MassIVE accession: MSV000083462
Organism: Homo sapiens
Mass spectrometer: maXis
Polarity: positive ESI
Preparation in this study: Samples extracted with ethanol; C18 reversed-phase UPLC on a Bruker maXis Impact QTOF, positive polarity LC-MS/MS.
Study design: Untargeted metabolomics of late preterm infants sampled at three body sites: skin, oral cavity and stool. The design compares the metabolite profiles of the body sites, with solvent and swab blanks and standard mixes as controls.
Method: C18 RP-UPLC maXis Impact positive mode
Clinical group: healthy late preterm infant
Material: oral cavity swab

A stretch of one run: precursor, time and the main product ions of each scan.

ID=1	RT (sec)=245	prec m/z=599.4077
|MZ|height [%]|
|-----|-----|
|87.0484|8|
|89.0645|71|
|102.0727|10|
|124.0868|10|
|131.0749|6|
|133.0918|100|
|134.0938|6|
|144.0837|29|
|155.1063|7|
|166.0979|19|
|177.1198|51|
|188.1126|8|
|210.1268|5|
|221.1471|16|

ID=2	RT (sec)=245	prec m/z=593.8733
|MZ|height [%]|
|-----|-----|
|80.0600|7|
|87.0482|7|
|89.0644|97|
|102.0728|15|
|124.0877|19|
|133.0913|100|
|134.0945|9|
|144.0839|13|
|155.1077|13|
|166.0958|10|
|177.1198|52|
|188.1121|8|
|221.1476|8|
|383.2180|6|

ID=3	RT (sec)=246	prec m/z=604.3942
|MZ|height [%]|
|-----|-----|
|73.0319|9|
|80.0596|10|
|87.0486|11|
|89.0643|83|
|90.0682|5|
|102.0729|31|
|111.0781|6|
|124.0866|25|
|133.0921|100|
|134.0956|8|
|144.0840|5|
|146.1003|11|
|155.1062|14|
|177.1197|32|

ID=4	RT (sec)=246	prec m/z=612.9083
|MZ|height [%]|
|-----|-----|
|80.0590|6|
|87.0492|8|
|89.0642|63|
|102.0724|13|
|124.0865|13|
|133.0922|100|
|134.0953|7|
|144.0842|14|
|146.1006|6|
|155.1061|10|
|166.0976|8|
|177.1199|38|
|221.1483|11|
|611.3539|6|

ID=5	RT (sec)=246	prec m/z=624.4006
|MZ|height [%]|
|-----|-----|
|89.0644|2|
|133.0918|4|
|177.1204|2|
|478.0104|3|
|540.0297|10|
|558.0394|3|
|622.0563|100|

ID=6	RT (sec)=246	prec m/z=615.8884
|MZ|height [%]|
|-----|-----|
|80.0588|5|
|87.0488|12|
|89.0642|66|
|102.0729|15|
|124.0865|12|
|133.0923|100|
|144.0837|14|
|146.1012|6|
|155.1059|11|
|166.0975|10|
|175.1040|4|
|177.1198|43|
|178.1234|4|
|221.1493|14|

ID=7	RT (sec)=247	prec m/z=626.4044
|MZ|height [%]|
|-----|-----|
|80.0586|6|
|87.0480|5|
|89.0641|35|
|102.0720|12|
|124.0860|10|
|133.0916|52|
|146.1003|5|
|155.1064|7|
|177.1192|16|
|541.0300|10|
|622.0534|5|
|623.0575|100|
|623.3677|5|
|624.0584|22|

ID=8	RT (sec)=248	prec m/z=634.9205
|MZ|height [%]|
|-----|-----|
|87.0485|5|
|89.0640|56|
|102.0719|14|
|124.0862|13|
|133.0916|100|
|134.0952|7|
|144.0827|15|
|146.1001|7|
|155.1065|8|
|166.0988|7|
|175.1033|5|
|177.1189|51|
|199.1330|5|
|221.1476|10|

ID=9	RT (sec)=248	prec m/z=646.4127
|MZ|height [%]|
|-----|-----|
|89.0641|64|
|102.0720|8|
|124.0863|10|
|133.0915|100|
|134.0948|9|
|144.0833|41|
|146.0992|7|
|155.1069|8|
|166.0972|24|
|177.1195|60|
|188.1103|13|
|210.1245|7|
|221.1468|17|
|337.1181|9|

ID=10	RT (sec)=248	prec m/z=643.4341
|MZ|height [%]|
|-----|-----|
|87.0485|8|
|89.0641|65|
|102.0719|8|
|124.0860|9|
|133.0914|100|
|144.0840|26|
|146.1000|10|
|155.1062|8|
|166.0972|28|
|177.1198|54|
|188.1109|16|
|210.1265|8|
|221.1483|17|
|222.1488|6|

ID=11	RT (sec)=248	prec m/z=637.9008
|MZ|height [%]|
|-----|-----|
|87.0477|7|
|89.0645|73|
|90.0678|8|
|102.0723|16|
|124.0863|10|
|131.0768|8|
|133.0916|100|
|134.0963|9|
|144.0836|28|
|155.1061|8|
|166.0962|12|
|177.1199|50|
|221.1486|18|
|325.2083|6|

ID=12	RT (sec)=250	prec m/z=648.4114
|MZ|height [%]|
|-----|-----|
|80.0585|18|
|87.0473|10|
|89.0638|63|
|102.0717|24|
|111.0784|6|
|124.0846|25|
|131.0752|6|
|133.0911|100|
|134.0937|9|
|146.0998|11|
|155.1052|15|
|177.1184|33|
|337.1161|62|
|338.1163|9|

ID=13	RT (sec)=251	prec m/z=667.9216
|MZ|height [%]|
|-----|-----|
|80.0561|6|
|87.0485|10|
|89.0632|57|
|102.0729|12|
|124.0858|13|
|131.0750|8|
|133.0905|100|
|134.0942|6|
|144.0819|16|
|146.0984|8|
|166.0958|19|
|175.1021|7|
|177.1171|36|
|221.1458|13|

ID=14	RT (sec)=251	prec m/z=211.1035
|MZ|height [%]|
|-----|-----|
|77.0426|6|
|95.0527|14|
|105.0379|100|
|106.0415|4|
|149.0644|44|
|150.0711|3|

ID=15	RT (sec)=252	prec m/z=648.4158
|MZ|height [%]|
|-----|-----|
|89.0638|10|
|133.0902|13|
|144.0840|7|
|149.0656|6|
|177.1154|12|
|181.0533|6|
|267.0656|5|
|303.1302|5|
|307.1935|5|
|335.1905|8|
|337.1152|100|
|337.1794|5|
|338.1167|19|
|351.2289|5|

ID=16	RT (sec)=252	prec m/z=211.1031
|MZ|height [%]|
|-----|-----|
|77.0415|5|
|95.0533|12|
|105.0375|100|
|106.0423|6|
|115.0095|3|
|149.0646|49|
|150.0701|4|
|201.0868|2|
|203.1043|4|

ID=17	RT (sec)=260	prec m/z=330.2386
|MZ|height [%]|
|-----|-----|
|97.0693|7|
|105.0376|27|
|125.0641|28|
|127.1154|15|
|149.0649|100|
|150.0669|5|
|155.1112|7|
|163.1159|14|
|181.1268|12|
|183.1451|5|
|191.1121|17|
|209.1239|81|
|210.1249|8|
|295.1995|8|

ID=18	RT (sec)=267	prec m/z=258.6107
|MZ|height [%]|
|-----|-----|
|77.0429|4|
|95.0525|4|
|105.0370|100|
|106.0392|9|
|151.0759|2|
|160.9967|5|
|163.0797|30|
|164.0838|2|
|179.0062|10|
|197.0162|15|
|198.0192|3|
|215.0287|32|
|216.0319|3|

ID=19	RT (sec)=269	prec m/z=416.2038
|MZ|height [%]|
|-----|-----|
|89.0629|5|
|99.0480|5|
|105.0362|14|
|145.0538|5|
|149.0641|100|
|150.0680|10|
|193.0926|5|
|233.1083|4|

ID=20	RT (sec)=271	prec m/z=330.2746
|MZ|height [%]|
|-----|-----|
|105.0372|92|
|106.0411|10|
|140.1470|10|
|149.0639|100|
|150.0660|7|
|150.9880|23|
|158.1588|81|
|163.0789|9|
|197.0188|7|
|209.0319|19|
|215.0284|12|
|243.0682|14|
|253.0235|31|
|311.0665|14|

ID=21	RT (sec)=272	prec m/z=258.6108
|MZ|height [%]|
|-----|-----|
|95.0528|6|
|105.0374|100|
|106.0408|8|
|160.9963|11|
|163.0806|33|
|164.0841|5|
|179.0071|28|
|197.0181|52|
|198.0217|5|
|211.0350|5|
|215.0292|76|
|216.0324|8|
|229.0440|4|
|233.0404|5|

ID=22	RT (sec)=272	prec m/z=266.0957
|MZ|height [%]|
|-----|-----|
|77.0415|9|
|95.0530|12|
|105.0376|100|
|106.0398|7|
|130.9830|12|
|132.9778|8|
|148.9929|14|
|150.9887|68|
|163.0795|12|
|169.0003|43|
|191.0213|15|
|209.0335|33|
|212.9900|24|
|253.0235|29|

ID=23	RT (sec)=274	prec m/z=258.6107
|MZ|height [%]|
|-----|-----|
|95.0533|7|
|105.0372|100|
|106.0405|13|
|160.9969|10|
|163.0798|34|
|179.0067|26|
|193.0229|4|
|197.0179|47|
|198.0215|4|
|211.0333|4|
|215.0292|75|
|216.0321|6|
|229.0445|6|
|233.0401|6|

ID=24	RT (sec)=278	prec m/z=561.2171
|MZ|height [%]|
|-----|-----|
|179.0078|11|
|197.0186|22|
|215.0290|35|
|255.0618|6|
|261.1183|6|
|277.0814|5|
|295.0941|44|
|296.0984|6|
|313.1051|57|
|314.1083|8|
|323.0900|100|
|324.0945|15|
|341.1005|85|
|342.1047|12|

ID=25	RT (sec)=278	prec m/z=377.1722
|MZ|height [%]|
|-----|-----|
|105.0369|33|
|145.0741|12|
|160.9953|10|
|179.0066|27|
|191.0643|12|
|197.0175|54|
|197.0893|29|
|206.0933|14|
|209.0757|14|
|215.0287|91|
|258.1087|100|
|277.0827|12|
|295.0937|65|
|313.1033|37|

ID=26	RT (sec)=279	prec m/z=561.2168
|MZ|height [%]|
|-----|-----|
|179.0063|13|
|197.0191|26|
|215.0281|43|
|255.0611|10|
|261.1173|20|
|295.0955|42|
|296.0938|8|
|313.1043|68|
|314.1075|11|
|321.1760|8|
|323.0891|100|
|324.0937|23|
|341.1000|97|
|342.1048|14|

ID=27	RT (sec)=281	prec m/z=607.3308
|MZ|height [%]|
|-----|-----|
|247.0918|4|
|261.1162|5|
|269.1133|7|
|277.2220|8|
|287.1253|9|
|351.1935|9|
|365.1432|5|
|366.1499|5|
|369.2041|38|
|370.2052|9|
|387.2160|100|
|388.2206|22|
|389.2256|4|
|607.3321|5|

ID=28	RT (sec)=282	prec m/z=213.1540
|MZ|height [%]|
|-----|-----|
|67.0598|7|
|77.0421|13|
|79.0575|10|
|81.0760|3|
|84.9651|4|
|95.0520|17|
|105.0376|100|
|106.0411|10|
|107.0880|6|
|131.9355|4|
|133.1027|7|
|135.1189|5|
|149.0635|50|

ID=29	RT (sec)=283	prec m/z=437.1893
|MZ|height [%]|
|-----|-----|
|131.0932|9|
|133.1055|7|
|197.1017|6|
|215.0258|6|
|257.1198|9|
|317.1436|17|
|377.1668|31|
|378.1677|7|
|417.2263|5|
|417.2728|18|
|435.2049|12|
|435.2484|58|
|435.2820|100|
|437.1874|32|

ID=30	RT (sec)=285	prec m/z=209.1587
|MZ|height [%]|
|-----|-----|
|77.0422|7|
|95.0522|11|
|105.0370|100|
|106.0410|6|
|107.0862|3|
|149.0643|62|
|150.0662|3|
|171.0384|3|
|193.0834|5|

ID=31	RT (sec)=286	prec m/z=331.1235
|MZ|height [%]|
|-----|-----|
|81.0717|3|
|95.0904|5|
|105.0364|47|
|106.0411|5|
|121.1052|4|
|149.0636|95|
|150.0676|10|
|150.9879|6|
|215.0305|4|
|215.0664|3|
|226.0723|4|
|247.0930|3|
|253.0217|7|
|331.1239|100|

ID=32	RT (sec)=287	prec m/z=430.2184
|MZ|height [%]|
|-----|-----|
|105.0369|32|
|113.0595|6|
|115.0413|6|
|125.0992|9|
|131.0887|9|
|133.1043|14|
|149.0633|100|
|150.0683|7|
|157.1061|7|
|175.1154|45|
|193.0921|8|
|235.1387|88|
|236.1439|10|
|245.1437|7|

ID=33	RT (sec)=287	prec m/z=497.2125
|MZ|height [%]|
|-----|-----|
|117.0715|7|
|131.0890|3|
|175.1158|7|
|257.1208|4|
|259.0997|100|
|260.1034|12|
|261.1165|66|
|262.1193|10|
|317.1424|7|
|377.1675|13|
|378.1696|4|
|437.1867|20|
|438.1891|6|
|497.2136|21|

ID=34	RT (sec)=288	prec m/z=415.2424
|MZ|height [%]|
|-----|-----|
|83.0888|18|
|97.1041|66|
|107.0879|31|
|125.0995|100|
|135.0843|13|
|143.1084|10|
|149.0640|8|
|153.0976|8|
|171.1060|32|
|189.1153|44|
|227.1333|42|
|259.0995|8|
|261.1181|23|
|415.2437|39|

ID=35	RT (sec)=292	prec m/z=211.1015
|MZ|height [%]|
|-----|-----|
|77.0406|5|
|95.0519|11|
|105.0366|100|
|106.0374|2|
|149.0630|50|
|150.0643|2|
|152.0656|9|
|153.0732|3|

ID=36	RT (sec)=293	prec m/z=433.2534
|MZ|height [%]|
|-----|-----|
|83.0868|9|
|97.1037|23|
|107.0886|8|
|125.0991|49|
|135.0837|7|
|153.0945|5|
|171.1059|25|
|189.1171|37|
|227.1330|100|
|228.1361|13|
|245.1445|52|
|246.1492|6|
|397.2301|9|
|415.2391|17|

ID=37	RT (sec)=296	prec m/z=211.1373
|MZ|height [%]|
|-----|-----|
|77.0417|9|
|81.0721|4|
|83.0515|3|
|91.0575|4|
|93.0730|4|
|95.0516|11|
|95.0890|2|
|105.0367|100|
|106.0400|9|
|149.0353|3|
|149.0633|50|
|150.0679|5|

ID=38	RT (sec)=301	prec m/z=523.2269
|MZ|height [%]|
|-----|-----|
|117.0723|33|
|143.0884|13|
|201.1302|24|
|223.1154|9|
|261.1196|9|
|283.1364|16|
|343.1576|19|
|403.1786|34|
|463.2030|81|
|464.2102|16|
|520.3067|8|
|521.3037|12|
|521.3552|23|
|523.2264|100|

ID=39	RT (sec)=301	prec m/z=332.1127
|MZ|height [%]|
|-----|-----|
|93.0732|4|
|95.0864|4|
|105.0357|41|
|105.0719|6|
|106.0411|5|
|109.1043|4|
|140.0176|17|
|149.0630|100|
|149.1340|4|
|150.0658|13|
|177.0320|11|
|197.0127|4|
|215.0258|6|
|294.2181|4|

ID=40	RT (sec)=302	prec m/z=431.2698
|MZ|height [%]|
|-----|-----|
|105.0360|9|
|109.1031|7|
|123.0820|6|
|125.0987|6|
|149.0623|6|
|197.0207|5|
|215.0243|14|
|227.1301|6|
|315.1018|7|
|429.2905|16|
|431.2724|100|

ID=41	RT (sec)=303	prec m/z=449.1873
|MZ|height [%]|
|-----|-----|
|81.0723|1|
|121.1007|2|
|125.0985|2|
|139.1149|3|
|227.1330|3|
|233.0842|2|
|241.1451|2|
|245.1395|3|
|259.1605|2|
|333.1003|25|
|334.1049|3|
|447.2417|3|
|447.2842|3|
|449.1873|100|

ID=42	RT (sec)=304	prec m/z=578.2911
|MZ|height [%]|
|-----|-----|
|143.0891|37|
|159.1207|13|
|201.1314|69|
|261.1151|60|
|261.1537|23|
|262.1189|14|
|337.1102|100|
|338.1169|25|
|365.1462|33|
|387.2105|23|
|463.2035|20|
|523.2256|25|
|575.3366|25|
|576.3388|20|

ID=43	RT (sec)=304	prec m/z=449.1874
|MZ|height [%]|
|-----|-----|
|125.1006|2|
|133.0687|4|
|149.0581|2|
|233.0830|3|
|241.1452|2|
|245.1420|2|
|247.0878|3|
|259.1585|3|
|295.0945|2|
|333.1021|30|
|334.1038|5|
|447.2512|4|
|447.2810|4|
|449.1871|100|

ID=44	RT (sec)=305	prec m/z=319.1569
|MZ|height [%]|
|-----|-----|
|105.0360|8|
|131.0045|4|
|149.0636|6|
|150.0673|4|
|197.0138|5|
|197.1190|22|
|215.0244|8|
|235.1008|4|
|319.1579|100|

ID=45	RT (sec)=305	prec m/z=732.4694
|MZ|height [%]|
|-----|-----|
|113.0589|5|
|114.0949|6|
|123.0821|6|
|153.0966|5|
|158.1224|25|
|174.1163|4|
|195.1421|5|
|251.1689|6|
|556.3584|12|
|574.3715|100|
|575.3725|42|
|576.3818|11|
|669.2786|4|
|729.3102|5|

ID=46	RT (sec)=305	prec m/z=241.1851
|MZ|height [%]|
|-----|-----|
|77.0413|4|
|93.0727|3|
|95.0511|6|
|105.0370|100|
|106.0389|11|
|163.0781|12|
|164.0810|5|

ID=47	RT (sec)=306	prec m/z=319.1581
|MZ|height [%]|
|-----|-----|
|105.0379|9|
|105.0711|5|
|131.0089|5|
|145.1039|5|
|151.0673|5|
|197.0151|4|
|197.1173|26|
|215.0264|7|
|319.1572|100|

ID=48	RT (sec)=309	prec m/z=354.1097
|MZ|height [%]|
|-----|-----|
|105.0374|24|
|121.0321|35|
|135.0471|20|
|149.0630|23|
|165.0966|19|
|197.0173|28|
|215.0259|52|
|247.1361|16|
|265.1480|19|
|267.0593|18|
|354.1101|100|

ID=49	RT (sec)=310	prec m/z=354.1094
|MZ|height [%]|
|-----|-----|
|109.1039|70|
|113.0596|54|
|135.0869|47|
|179.0249|43|
|197.0180|100|
|215.0250|81|
|263.0886|42|
|335.1956|45|
|354.1091|45|

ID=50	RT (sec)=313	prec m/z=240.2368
|MZ|height [%]|
|-----|-----|
|95.0520|9|
|105.0358|100|
|106.0395|11|
|163.0789|27|
|226.0876|4|
|240.2356|23|

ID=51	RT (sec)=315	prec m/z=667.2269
|MZ|height [%]|
|-----|-----|
|169.1021|6|
|227.1461|16|
|287.1680|10|
|335.1887|32|
|335.2251|27|
|336.2292|8|
|337.1109|92|
|338.1117|15|
|353.1053|100|
|354.1094|16|
|489.2145|13|
|549.2398|22|
|609.2634|49|
|610.2703|9|

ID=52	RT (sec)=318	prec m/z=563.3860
|MZ|height [%]|
|-----|-----|
|125.0989|2|
|189.1149|2|
|227.1311|6|
|245.1411|1|
|261.1142|3|
|323.1887|2|
|351.2139|1|
|355.1859|1|
|371.1742|1|
|373.1881|1|
|397.2370|1|
|415.2447|3|
|561.3452|5|
|563.3856|100|

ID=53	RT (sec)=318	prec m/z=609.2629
|MZ|height [%]|
|-----|-----|
|143.0872|14|
|227.1472|27|
|287.1747|8|
|309.1510|10|
|347.1911|7|
|369.1747|16|
|429.1942|13|
|489.2190|45|
|490.2250|11|
|549.2400|75|
|550.2405|24|
|551.2381|6|
|607.3160|10|
|609.2613|100|

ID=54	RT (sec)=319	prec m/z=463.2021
|MZ|height [%]|
|-----|-----|
|99.0463|2|
|105.0352|2|
|133.0892|2|
|135.1181|3|
|149.0614|3|
|227.1289|2|
|243.0873|2|
|245.0800|2|
|261.1139|2|
|337.2070|2|
|347.1171|14|
|369.2047|2|
|461.2626|7|
|463.2010|100|

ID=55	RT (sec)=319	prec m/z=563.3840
|MZ|height [%]|
|-----|-----|
|97.1030|1|
|125.0993|1|
|143.0828|1|
|227.1314|6|
|261.1097|3|
|275.1754|1|
|323.1856|1|
|351.1820|1|
|359.2148|1|
|373.2316|1|
|447.2739|1|
|560.3417|1|
|561.3476|10|
|563.3842|100|

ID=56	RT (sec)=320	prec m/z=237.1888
|MZ|height [%]|
|-----|-----|
|77.0414|4|
|95.0526|13|
|105.0362|100|
|106.0393|6|
|107.0889|3|
|127.1127|3|
|133.1019|6|
|149.0134|3|
|151.1142|5|
|163.0767|16|
|215.0260|7|

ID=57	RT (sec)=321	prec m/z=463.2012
|MZ|height [%]|
|-----|-----|
|105.0327|1|
|149.0648|1|
|171.1165|1|
|233.0838|4|
|267.0604|1|
|271.1199|1|
|341.1594|1|
|347.1157|21|
|348.1184|4|
|349.1245|1|
|461.2260|2|
|461.2604|2|
|461.2959|1|
|463.2015|100|

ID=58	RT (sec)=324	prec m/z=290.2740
|MZ|height [%]|
|-----|-----|
|88.0785|20|
|118.0884|11|
|122.0841|8|
|125.0218|5|
|149.0997|7|
|151.0010|13|
|201.0435|7|
|203.0625|5|
|215.0271|5|
|219.0561|8|
|237.0676|9|
|242.2508|100|
|243.2578|18|
|290.2740|36|

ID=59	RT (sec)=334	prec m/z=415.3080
|MZ|height [%]|
|-----|-----|
|105.0325|4|
|119.0880|16|
|135.0810|4|
|139.1137|3|
|149.0660|5|
|215.0254|6|
|217.0787|4|
|389.2269|4|
|413.2815|7|
|415.3083|100|

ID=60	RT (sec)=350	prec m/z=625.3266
|MZ|height [%]|
|-----|-----|
|393.9739|2|
|437.2169|2|
|475.9987|2|
|477.9948|4|
|540.0114|11|
|558.0208|4|
|622.0355|100|
|623.0386|26|
|625.3257|8|

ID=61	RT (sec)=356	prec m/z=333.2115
|MZ|height [%]|
|-----|-----|
|81.0725|9|
|105.0346|36|
|109.1018|7|
|123.1171|7|
|135.1190|11|
|149.0614|100|
|150.0643|15|
|217.0750|8|
|229.0788|9|
|247.0872|20|
|285.1057|14|
|287.1230|7|
|294.2456|7|
|331.1916|7|

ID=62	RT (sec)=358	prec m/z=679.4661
|MZ|height [%]|
|-----|-----|
|149.0617|2|
|211.0938|2|
|335.2235|4|
|337.1086|10|
|337.2390|2|
|338.1101|3|
|365.1389|27|
|365.1945|4|
|365.2337|4|
|366.1445|6|
|367.2142|8|
|677.3773|2|
|677.4495|4|
|679.4656|100|

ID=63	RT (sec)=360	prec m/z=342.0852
|MZ|height [%]|
|-----|-----|
|95.0503|6|
|105.0348|100|
|106.0380|8|
|149.0611|80|
|150.0640|9|
|150.9856|20|
|168.9952|9|
|194.9764|5|
|195.0117|11|
|212.9857|20|
|230.9971|8|
|239.0014|24|
|265.0137|7|
|283.0280|30|

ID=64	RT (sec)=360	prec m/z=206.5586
|MZ|height [%]|
|-----|-----|
|77.0398|13|
|95.0502|28|
|105.0353|100|
|106.0387|14|
|117.0016|5|
|150.9853|32|
|160.9917|16|
|166.9948|4|
|168.9962|15|
|179.0027|26|
|180.0041|4|
|187.0061|4|
|197.0136|47|
|198.0180|7|

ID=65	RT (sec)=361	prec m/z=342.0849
|MZ|height [%]|
|-----|-----|
|95.0509|7|
|105.0350|100|
|106.0382|8|
|149.0609|69|
|150.0641|6|
|150.9852|20|
|168.9956|10|
|194.9751|5|
|195.0116|11|
|212.9862|19|
|230.9962|7|
|239.0019|20|
|265.0154|5|
|283.0282|23|

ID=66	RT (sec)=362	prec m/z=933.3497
|MZ|height [%]|
|-----|-----|
|469.0509|9|
|619.2298|100|
|620.2327|35|
|621.2314|11|
|622.2316|2|
|637.2403|12|
|638.2433|4|

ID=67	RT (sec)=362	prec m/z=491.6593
|MZ|height [%]|
|-----|-----|
|105.0348|40|
|149.0609|61|
|150.0643|6|
|179.0026|3|
|197.0133|7|
|215.0240|11|
|267.0558|6|
|285.0660|9|
|334.0988|100|
|335.1017|12|
|371.0828|12|
|389.0936|10|
|475.1098|28|
|476.1127|8|

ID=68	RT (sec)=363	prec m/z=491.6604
|MZ|height [%]|
|-----|-----|
|105.0349|55|
|149.0612|79|
|150.0644|8|
|179.0035|5|
|197.0143|9|
|215.0243|15|
|267.0563|8|
|285.0667|12|
|334.0992|100|
|335.1018|12|
|371.0830|15|
|389.0934|10|
|475.1106|34|
|476.1138|9|

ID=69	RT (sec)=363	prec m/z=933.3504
|MZ|height [%]|
|-----|-----|
|469.0513|9|
|619.2299|100|
|620.2332|34|
|621.2322|10|
|622.2347|2|
|637.2401|11|
|638.2440|3|

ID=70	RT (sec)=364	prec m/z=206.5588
|MZ|height [%]|
|-----|-----|
|77.0399|12|
|95.0504|30|
|105.0350|100|
|106.0369|7|
|117.0037|5|
|132.9743|5|
|150.9859|42|
|160.9928|17|
|168.9972|12|
|177.0027|4|
|179.0033|31|
|180.0090|3|
|187.0050|3|
|197.0141|65|

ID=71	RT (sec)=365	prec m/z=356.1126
|MZ|height [%]|
|-----|-----|
|105.0342|50|
|147.1160|4|
|149.0605|100|
|150.0646|5|
|175.1135|4|
|179.0052|4|
|197.0120|5|
|198.0168|3|
|209.1578|3|
|215.0246|14|
|285.0709|4|
|291.2327|4|
|292.2354|3|
|337.2079|5|

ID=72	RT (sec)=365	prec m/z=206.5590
|MZ|height [%]|
|-----|-----|
|77.0389|9|
|95.0509|15|
|105.0364|100|
|117.0027|9|
|150.9864|20|
|160.9942|11|
|168.9978|22|
|174.0004|5|
|179.0021|16|
|197.0143|61|

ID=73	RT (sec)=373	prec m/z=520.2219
|MZ|height [%]|
|-----|-----|
|86.0985|3|
|125.0002|4|
|149.0607|21|
|184.0744|100|
|185.0771|7|
|373.2277|3|

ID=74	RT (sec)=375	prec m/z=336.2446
|MZ|height [%]|
|-----|-----|
|105.0334|88|
|106.0396|23|
|149.0606|81|
|150.0645|28|
|151.0650|32|
|179.0012|29|
|197.0139|47|
|215.0238|100|
|267.0529|24|

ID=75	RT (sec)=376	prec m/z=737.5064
|MZ|height [%]|
|-----|-----|
|117.0931|1|
|337.1050|2|
|674.2944|1|
|734.3257|2|
|734.4659|1|
|735.3248|1|
|735.4294|1|
|735.4795|1|
|737.5073|100|

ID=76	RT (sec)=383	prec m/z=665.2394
|MZ|height [%]|
|-----|-----|
|337.1057|78|
|338.1090|13|
|339.1131|2|
|351.1218|100|
|352.1248|19|
|353.1289|2|

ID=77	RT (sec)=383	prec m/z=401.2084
|MZ|height [%]|
|-----|-----|
|105.0348|18|
|115.9628|9|
|133.9697|10|
|149.0601|63|
|154.0666|10|
|155.0764|15|
|156.0804|31|
|204.0464|11|
|221.0827|11|
|345.1476|39|
|346.1472|8|
|399.1873|22|
|399.3071|9|
|401.2069|100|

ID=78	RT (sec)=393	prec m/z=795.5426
|MZ|height [%]|
|-----|-----|
|117.0935|1|
|227.1332|1|
|339.2888|1|
|483.3056|1|
|485.3230|1|
|792.4361|1|
|793.3913|1|
|793.4827|2|
|795.5469|100|

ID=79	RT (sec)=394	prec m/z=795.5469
|MZ|height [%]|
|-----|-----|
|227.1285|1|
|335.2235|1|
|365.1369|1|
|366.1432|1|
|371.2162|1|
|433.0496|1|
|451.1855|1|
|485.3298|1|
|707.2817|1|
|793.4019|1|
|793.5137|1|
|795.5471|100|

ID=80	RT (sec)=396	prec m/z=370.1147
|MZ|height [%]|
|-----|-----|
|95.0496|4|
|105.0344|100|
|106.0380|6|
|150.9842|6|
|163.0754|41|
|164.0793|5|
|168.9957|4|
|191.0158|4|
|209.0264|12|
|212.9843|3|
|235.0047|3|
|253.0158|16|
|254.0201|4|
|357.0423|4|

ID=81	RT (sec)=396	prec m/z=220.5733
|MZ|height [%]|
|-----|-----|
|77.0400|16|
|95.0501|22|
|105.0344|100|
|106.0387|7|
|148.9915|8|
|150.9840|95|
|151.9852|7|
|160.9884|9|
|168.9949|46|
|179.0019|25|
|197.0117|42|
|209.0266|7|
|212.9850|10|
|215.0232|73|

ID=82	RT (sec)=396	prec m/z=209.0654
|MZ|height [%]|
|-----|-----|
|56.9681|5|
|77.0408|11|
|95.0487|25|
|105.0350|100|
|117.0034|13|
|149.0620|17|
|160.9919|8|
|179.0003|13|
|197.0123|44|
|202.0149|4|

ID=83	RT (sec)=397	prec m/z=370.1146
|MZ|height [%]|
|-----|-----|
|95.0504|7|
|105.0337|100|
|106.0393|7|
|148.9888|5|
|150.9850|10|
|163.0765|36|
|168.9972|5|
|179.0032|5|
|209.0235|9|
|212.9889|3|
|215.0251|4|
|251.0180|3|
|253.0162|14|
|254.0225|3|

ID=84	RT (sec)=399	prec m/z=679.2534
|MZ|height [%]|
|-----|-----|
|133.0866|5|
|163.0731|6|
|337.1046|100|
|338.1077|22|
|339.1118|2|
|365.1363|72|
|366.1385|19|
|367.1399|3|
|379.1121|5|
|380.1186|3|
|676.4022|27|
|676.9045|19|
|677.4013|8|

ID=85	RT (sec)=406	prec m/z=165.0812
|MZ|height [%]|
|-----|-----|
|77.0400|23|
|78.0434|2|
|95.0498|34|
|96.0527|4|
|105.0355|100|
|106.0387|14|

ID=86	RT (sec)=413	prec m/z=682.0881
|MZ|height [%]|
|-----|-----|
|89.0608|7|
|133.0858|13|
|144.0769|7|
|166.0904|5|
|177.1120|11|
|247.2055|7|
|291.2303|6|
|337.1036|36|
|338.1068|7|
|353.1749|5|
|365.1348|100|
|366.1388|26|
|407.2036|5|
|451.2285|5|

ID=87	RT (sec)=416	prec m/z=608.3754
|MZ|height [%]|
|-----|-----|
|89.0610|9|
|121.0654|5|
|133.0861|12|
|144.0790|5|
|166.0927|4|
|177.1133|7|
|247.2076|7|
|291.2330|5|
|407.2062|4|
|427.3601|3|
|451.2307|5|
|495.2609|3|
|605.4263|100|
|606.4310|41|

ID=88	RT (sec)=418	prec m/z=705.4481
|MZ|height [%]|
|-----|-----|
|89.0624|8|
|121.0676|4|
|133.0891|13|
|144.0805|4|
|166.0941|3|
|177.1163|6|
|247.2110|8|
|291.2387|6|
|407.2125|3|
|451.2388|3|
|702.4306|11|
|702.9330|8|
|703.4356|4|
|705.4404|100|

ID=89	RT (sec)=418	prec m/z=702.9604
|MZ|height [%]|
|-----|-----|
|89.0627|55|
|121.0678|28|
|133.0891|100|
|144.0806|30|
|147.0841|16|
|165.0948|17|
|166.0945|22|
|177.1162|49|
|221.1431|16|
|247.2112|59|
|291.2383|51|
|407.2136|20|
|451.2411|24|
|495.2686|16|

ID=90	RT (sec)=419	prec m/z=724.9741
|MZ|height [%]|
|-----|-----|
|89.0627|52|
|121.0677|29|
|133.0894|100|
|144.0812|37|
|147.0835|19|
|165.0951|20|
|166.0943|29|
|177.1161|60|
|188.1080|18|
|221.1439|18|
|247.2113|67|
|291.2390|56|
|407.2124|22|
|451.2386|25|

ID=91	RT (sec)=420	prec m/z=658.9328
|MZ|height [%]|
|-----|-----|
|89.0627|67|
|121.0677|33|
|133.0892|100|
|144.0807|30|
|147.0841|21|
|165.0951|20|
|166.0941|22|
|177.1165|45|
|221.1434|16|
|247.2113|69|
|291.2382|45|
|407.2124|22|
|451.2391|26|
|495.2682|18|
